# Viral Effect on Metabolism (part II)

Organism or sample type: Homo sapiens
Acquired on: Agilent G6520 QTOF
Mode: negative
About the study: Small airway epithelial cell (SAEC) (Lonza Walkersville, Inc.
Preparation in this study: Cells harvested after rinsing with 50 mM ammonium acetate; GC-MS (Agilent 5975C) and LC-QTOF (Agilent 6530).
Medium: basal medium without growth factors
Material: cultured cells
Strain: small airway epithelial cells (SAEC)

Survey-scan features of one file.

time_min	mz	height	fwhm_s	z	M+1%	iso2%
14.63	663.356	9.1e2	8	-	-	-
14.64	662.371	9.9e2	122	-	-	-
14.66	409.980	9.3e2	8	-	-	-
14.68	351.043	1.2e3	13	-	-	-
14.69	387.995	2.8e3	19	-	-	-
14.69	262.085	1.3e3	4	-	-	-
14.71	160.007	2.6e3	17	-	-	-
14.71	403.971	2.4e3	18	1	22	24
14.71	197.055	1.8e3	17	-	-	-
14.71	179.045	1.5e3	17	-	-	-
14.71	185.058	1.1e3	10	-	-	-
14.71	351.089	1.1e3	7	-	-	-
14.71	216.098	1.1e3	14	-	-	-
14.71	733.034	1.0e3	11	-	-	-
14.73	711.051	2.1e3	10	1	46	-
14.73	145.061	1.9e3	8	-	-	-
14.73	167.045	1.4e3	14	-	-	-
14.73	613.159	1.4e3	12	-	-	-
14.73	99.056	9.9e2	8	-	-	-
14.74	689.071	2.1e3	12	-	-	-
14.74	141.066	1.6e3	10	-	-	-
14.74	153.067	1.5e3	13	-	-	-
14.74	372.020	1.4e3	18	-	-	-
14.74	242.078	1.3e3	13	-	-	-
14.74	146.047	1.2e3	13	-	-	-
14.74	383.985	9.8e2	19	-	-	-
14.74	538.959	9.1e2	23	-	-	-
14.76	210.089	2.1e3	13	-	-	-
14.76	238.083	1.6e3	12	-	-	-
14.76	679.101	1.5e3	12	-	-	-
14.76	198.086	1.3e3	13	-	-	-
14.76	127.052	1.2e3	16	-	-	-
14.78	155.082	1.7e3	11	-	-	-
14.78	488.960	1.5e3	19	-	-	-
14.78	181.061	1.2e3	17	-	-	-
14.79	210.086	1.7e3	15	-	-	-
14.79	184.109	1.1e3	13	-	-	-
14.79	425.952	1.1e3	19	-	-	-
14.79	388.980	9.8e2	5	-	-	-
14.81	230.996	1.2e3	8	-	-	-
14.81	318.261	9.5e2	96	-	-	-
14.83	513.292	9.8e2	6	-	-	-
14.83	337.235	9.4e2	20	-	-	-
14.83	565.315	9.2e2	7	-	-	-
14.84	262.081	1.7e3	12	-	-	-
14.86	380.973	1.3e3	37	-	-	-
14.86	195.033	1.1e3	61	-	-	-
14.86	516.286	9.8e2	22	-	-	-
14.88	503.277	1.1e3	19	-	-	-
14.88	490.297	1.0e3	13	-	-	-
14.89	635.359	1.4e3	39	1	40	-
14.89	665.338	9.1e2	29	-	-	-
14.91	274.054	1.7e3	41	-	-	-
14.91	488.278	1.5e3	24	-	-	-
14.91	280.984	1.3e3	33	-	-	-
14.91	445.275	1.1e3	10	-	-	-
14.93	325.019	2.0e3	42	-	-	-
14.93	174.955	1.6e3	14	-	-	-
14.94	448.270	1.4e3	94	-	-	-
14.96	330.984	1.7e3	50	-	-	-
14.96	475.296	1.4e3	11	-	-	-
14.96	488.968	1.0e3	12	-	-	-
14.96	406.250	9.5e2	23	-	-	-
14.98	206.071	1.3e3	11	-	-	-
14.98	122.032	9.9e2	21	-	-	-
14.98	477.324	9.2e2	20	-	-	-
14.98	625.397	9.2e2	9	-	-	-
14.99	173.033	2.7e3	6	-	-	-
14.99	438.964	1.6e3	19	-	-	-
14.99	444.245	1.0e3	19	-	-	-
15.01	271.023	1.3e3	21	-	-	-
15.01	513.291	1.1e3	15	-	-	-
15.01	276.222	1.0e3	85	-	-	-
15.03	237.091	2.6e3	59	-	-	-
15.03	280.983	1.5e3	9	-	-	-
15.03	263.104	1.0e3	25	-	-	-
15.03	365.111	9.9e2	21	-	-	-
15.04	388.971	1.7e3	25	-	-	-
15.04	194.939	1.6e3	32	-	-	-
15.06	196.994	2.1e3	46	-	-	-
15.06	202.057	2.1e3	4	-	-	-
15.08	253.217	1.9e3	9	-	-	-
15.08	1177.235	1.6e3	4	-	-	-
15.08	275.106	1.4e3	63	-	-	-
15.08	241.217	1.3e3	145	-	-	-
15.08	337.232	1.2e3	26	-	-	-
15.08	1041.042	1.2e3	101	-	-	-
15.08	423.278	1.0e3	20	-	-	-
15.08	388.135	1.0e3	29	-	-	-
15.08	415.277	9.3e2	53	-	-	-
15.09	339.032	1.3e3	37	-	-	-
15.09	309.086	9.2e2	18	-	-	-
15.11	255.024	1.3e3	29	-	-	-
15.11	603.347	9.6e2	14	-	-	-
15.13	174.957	2.0e3	60	-	-	-
15.14	1030.016	1.5e3	10	-	-	-
15.14	475.300	1.2e3	55	-	-	-
15.16	347.211	1.5e3	110	-	-	-
15.18	202.054	2.2e3	27	-	-	-
15.18	515.291	1.5e3	40	-	-	-
